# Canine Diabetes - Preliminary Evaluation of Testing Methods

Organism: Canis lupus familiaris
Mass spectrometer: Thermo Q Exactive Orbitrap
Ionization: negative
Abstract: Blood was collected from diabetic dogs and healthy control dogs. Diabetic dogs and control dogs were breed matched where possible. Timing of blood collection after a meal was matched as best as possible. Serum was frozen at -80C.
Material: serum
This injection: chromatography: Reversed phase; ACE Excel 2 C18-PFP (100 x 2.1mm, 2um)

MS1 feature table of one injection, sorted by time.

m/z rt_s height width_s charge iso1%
194.0300 3 1.3e5 1 - -
189.0642 3 1.3e5 1 - -
214.0596 3 1.1e5 1 - -
218.0425 3 1.1e5 1 - -
171.0425 3 1.1e5 1 - -
203.0318 3 1.1e5 1 - -
163.0267 3 1.1e5 1 - -
80.9163 3 1.0e5 1 - -
212.0438 3 1.0e5 1 - -
226.0595 3 1.0e5 1 - -
179.0193 3 9.6e4 1 - -
198.0535 3 9.6e4 1 - -
201.0640 3 9.5e4 1 - -
214.0484 3 9.4e4 1 - -
201.0532 3 9.3e4 1 - -
78.9183 3 9.2e4 1 - -
109.0407 3 5.3e5 1 - -
84.9508 3 4.4e5 1 - -
828.5760 3 4.4e5 1 1 52
384.9354 3 3.8e5 1 - -
163.9083 3 3.0e5 1 - -
165.0412 3 2.8e5 1 - -
830.5897 3 2.6e5 1 - -
149.9945 3 2.5e5 1 - -
870.5485 3 2.1e5 1 - -
826.5609 3 2.1e5 1 - -
163.0626 3 2.0e5 1 - -
148.0517 3 1.9e5 1 - -
452.9232 3 1.9e5 1 - -
165.9059 3 1.8e5 1 - -
132.0568 3 1.8e5 1 - -
123.9021 3 1.6e5 2 - -
104.0254 3 1.2e5 1 - -
82.0406 3 1.2e5 1 - -
171.0677 3 1.1e5 1 - -
159.0676 3 1.0e5 1 - -
186.0785 3 9.3e4 1 - -
123.0565 3 8.9e4 1 - -
115.9208 4 6.5e5 1 - -
114.9339 4 5.2e5 1 - -
